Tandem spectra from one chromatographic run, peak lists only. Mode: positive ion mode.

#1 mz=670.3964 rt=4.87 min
strong (>30%): 102.066 124.080 133.084 144.077 166.088 177.110 221.138
medium (5-30%): 146.093 199.125 210.117 668.371

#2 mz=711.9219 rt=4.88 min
strong (>30%): 133.086 144.075 166.089 177.112 188.102 210.115
medium (5-30%): 102.065 131.075 134.092 155.096 178.113 199.123 221.139 232.125 265.162 283.168 287.148 303.139 309.189 375.198 419.221 551.310 569.317 639.373 701.390

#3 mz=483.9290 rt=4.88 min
strong (>30%): 481.922 482.260 483.929
medium (5-30%): 111.041 131.068 133.085 134.088 140.030 144.075 160.044 166.089 177.112 189.042 196.084 221.138 233.070 240.110 277.096 467.250 481.260
weak (<5%): 139.033

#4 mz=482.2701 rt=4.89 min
strong (>30%): 133.085 144.075 177.110 233.068 277.095 467.245
medium (5-30%): 124.080 139.031 145.017 166.089 196.085 199.097 262.124 321.123 331.174 437.234

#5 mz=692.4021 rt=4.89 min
strong (>30%): 133.083 177.111
medium (5-30%): 102.066 124.080 144.076 146.092 155.096 166.090 188.099 199.124 221.141 689.375

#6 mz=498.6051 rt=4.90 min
strong (>30%): 496.600 496.933 498.606
medium (5-30%): 133.085 139.031 144.076 148.036 166.089 177.110 188.101 189.041 196.080 207.053 218.100 221.139 233.070 251.083 277.095 365.143 375.194 409.173

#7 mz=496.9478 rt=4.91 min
strong (>30%): 133.085 144.075 152.059 166.088 177.111 188.102 233.069
medium (5-30%): 139.031 174.070 189.042 196.084 207.055 251.079 277.096 303.113 306.148 481.920

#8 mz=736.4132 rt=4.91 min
strong (>30%): 736.415
medium (5-30%): 133.085 144.075 177.111
weak (<5%): 134.090 166.090 178.113 188.102 199.089 201.109 210.117 221.136 265.159 331.182 419.220 463.246 569.310 657.357 701.376 733.407 733.907 734.406

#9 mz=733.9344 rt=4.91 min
strong (>30%): 133.085 144.075 166.088 177.112 188.102 221.138
medium (5-30%): 117.088 122.064 124.079 131.070 145.077 155.099 210.113 232.126 243.114 243.144 254.137 265.157 331.167 569.305 595.332 657.367 683.370 701.393

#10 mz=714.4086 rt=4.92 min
strong (>30%): 714.400
medium (5-30%): 102.067 124.079 133.085 144.074 146.092 155.099 166.087 175.097 177.112 188.103 221.136

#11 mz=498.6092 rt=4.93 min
strong (>30%): 102.066 133.084 144.075 177.111 233.066 496.599 496.934 498.605
medium (5-30%): 124.080 139.029 146.091 166.091 168.106 188.101 189.043 196.086 221.137 277.095 321.120 349.184 375.197 393.212 419.220 435.217 437.237 481.260

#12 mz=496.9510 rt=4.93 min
strong (>30%): 133.085 144.075 177.111
medium (5-30%): 102.066 124.080 134.088 146.093 166.088 168.103 174.070 189.042 199.094 221.137 233.070 243.116 277.091 349.180 365.144 391.190 393.210 419.219 437.237 481.260

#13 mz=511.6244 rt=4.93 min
strong (>30%): 133.085 139.032 144.075 166.088 177.111 221.136 233.067
medium (5-30%): 145.016 174.072 188.102 189.043 262.125 277.092

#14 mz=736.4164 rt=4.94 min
strong (>30%): 736.414
medium (5-30%): 133.086 144.075 155.097 166.089 177.110 188.103 221.137 733.916 734.375
weak (<5%): 102.066 124.079 134.089 146.092 210.113 232.131 254.136 733.394

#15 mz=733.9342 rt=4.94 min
strong (>30%): 102.069 133.085 144.074 166.089 177.112 221.137
medium (5-30%): 168.105 210.111 232.128 254.140

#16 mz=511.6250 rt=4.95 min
strong (>30%): 102.066 133.085 144.076 166.089 177.110 233.068
medium (5-30%): 139.030 152.058 155.097 174.070 175.093 188.102 189.044 218.097 221.137 240.110 251.080 277.094 321.121 347.135 365.147 393.211 419.225 479.242

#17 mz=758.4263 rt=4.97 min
strong (>30%): 758.426
medium (5-30%): 117.090 133.085 134.088 144.076 155.099 166.088 177.112 188.103 221.139
weak (<5%): 755.426 755.917 756.419

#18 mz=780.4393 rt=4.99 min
strong (>30%): 780.438
medium (5-30%): 102.067 117.091 124.077 133.085 134.088 144.076 155.099 166.088 175.097 177.112 188.103 221.136 232.121 777.420
weak (<5%): 276.155

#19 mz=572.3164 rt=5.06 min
strong (>30%): 133.085 177.111 569.979 570.312 572.316
medium (5-30%): 102.067 124.080 144.076 146.091 166.089 178.112 188.100 221.136 233.067 284.135 331.171 555.636 569.316 570.645
weak (<5%): 525.284

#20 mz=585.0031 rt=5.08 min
strong (>30%): 133.085 144.076 166.088 177.111
medium (5-30%): 124.079 146.090 178.114 188.101 210.115 221.137 232.127 233.070 277.092 375.205 393.212 551.301 569.319

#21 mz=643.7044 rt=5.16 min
strong (>30%): 133.084 144.076 166.088 177.111 188.103
medium (5-30%): 122.063 175.093 178.113 207.054 210.115 221.137 254.143 375.203 435.227 525.278 613.333 614.349

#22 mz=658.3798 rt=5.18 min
strong (>30%): 133.086 144.076 166.089 177.110 188.100 210.115
medium (5-30%): 102.069 111.041 146.092 221.136 375.202 437.247 537.290 569.309 613.334 655.353 656.344

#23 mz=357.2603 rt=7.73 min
strong (>30%): 357.260
medium (5-30%): 130.051 148.057 296.293

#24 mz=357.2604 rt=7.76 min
strong (>30%): 296.294
medium (5-30%): 297.297 357.259
weak (<5%): 239.231 298.297

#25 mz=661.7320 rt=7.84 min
strong (>30%): 309.277 661.731
medium (5-30%): 133.084 144.074 177.112 310.281 349.184 393.211 437.233 481.269 537.291 569.313 613.339 659.727

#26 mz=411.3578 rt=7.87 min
strong (>30%): 152.069 153.054 170.080
medium (5-30%): 124.074 125.058 154.057 169.095 171.084 187.106 282.205 299.232
weak (<5%): 110.057 126.061 142.085 281.222 322.309

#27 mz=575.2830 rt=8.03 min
strong (>30%): 575.280
medium (5-30%): 149.023 455.331 495.324

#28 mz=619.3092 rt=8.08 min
strong (>30%): 619.309
medium (5-30%): 499.359
weak (<5%): 500.359 539.357

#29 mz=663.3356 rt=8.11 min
strong (>30%): 663.334
medium (5-30%): 543.384
weak (<5%): 133.086 544.395 561.391 661.392

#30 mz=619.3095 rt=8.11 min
strong (>30%): 619.309
medium (5-30%): 499.359
weak (<5%): 500.370

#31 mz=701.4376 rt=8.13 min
strong (>30%): 309.278 605.422 701.436
medium (5-30%): 310.280 606.429 698.431
weak (<5%): 121.101 124.078 133.085 144.074 166.089 177.111 188.105 240.103 311.287 327.296 393.207 437.220 507.274 607.435 621.391 657.359

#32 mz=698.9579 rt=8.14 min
strong (>30%): 309.278 605.422
medium (5-30%): 133.085 144.074 166.087 177.113 247.237 310.277 437.233 481.263 606.434
weak (<5%): 134.085 155.100 188.103 225.128 232.132 265.254 291.268 349.183 435.226 525.285

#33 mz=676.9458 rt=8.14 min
strong (>30%): 309.278 310.282
medium (5-30%): 121.100 133.086 144.076 166.088 177.111 349.183 353.304
weak (<5%): 109.102 135.116 178.116 188.102 210.113 232.126 243.117 247.245 265.252 311.287 320.224 327.285 391.196 394.222 437.233 438.253 481.264 525.283 551.302 569.320 583.446 595.328

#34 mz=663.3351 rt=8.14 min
strong (>30%): 663.335
medium (5-30%): 133.085 177.112 309.278 543.394

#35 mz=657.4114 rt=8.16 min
strong (>30%): 309.278 657.410
medium (5-30%): 310.281
weak (<5%): 107.083 133.084 134.090 144.075 149.134 166.089 177.111 177.163 188.102 311.287 353.303 393.206 437.232 481.258 507.276 561.390 562.396 613.323 654.403 654.902 655.406

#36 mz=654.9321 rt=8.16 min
strong (>30%): 309.278
medium (5-30%): 133.085 144.072 166.087 177.109 310.280 437.226 525.279
weak (<5%): 109.100 121.099 188.101 221.138 227.204 232.128 265.163 393.208 481.251 507.286 569.314 653.365

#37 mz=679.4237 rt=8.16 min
strong (>30%): 309.278 677.361 679.423
medium (5-30%): 133.085 144.075 188.102 310.279 311.283 583.439
weak (<5%): 437.242 676.923

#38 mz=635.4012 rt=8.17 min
strong (>30%): 309.278 635.397
medium (5-30%): 310.282 633.336
weak (<5%): 95.090 133.084 144.075 166.089 177.111 188.098 199.094 210.119 311.282 337.207 393.206 419.210 481.262 569.317 613.333 614.337 632.391 632.894

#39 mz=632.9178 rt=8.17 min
strong (>30%): 309.278 310.280
medium (5-30%): 133.085 144.077 166.087 177.111 481.259
weak (<5%): 107.087 131.073 149.132 188.102 210.115 247.244 265.252 311.290 337.203 393.210 437.232 525.290 551.305 569.308 613.345

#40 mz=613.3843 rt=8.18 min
strong (>30%): 309.277 613.383
medium (5-30%): 227.199 310.280
weak (<5%): 95.084 133.086 144.076 166.091 177.112 188.100 210.110 311.285 349.188 437.239 481.269 569.313 610.373 610.872

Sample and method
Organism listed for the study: Homo sapiens
Mass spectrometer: maXis
Preparation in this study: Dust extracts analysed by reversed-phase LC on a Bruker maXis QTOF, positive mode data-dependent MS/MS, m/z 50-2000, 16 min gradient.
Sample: health: asthma; material: child mattress dust
Study: Mattress Dust
MassIVE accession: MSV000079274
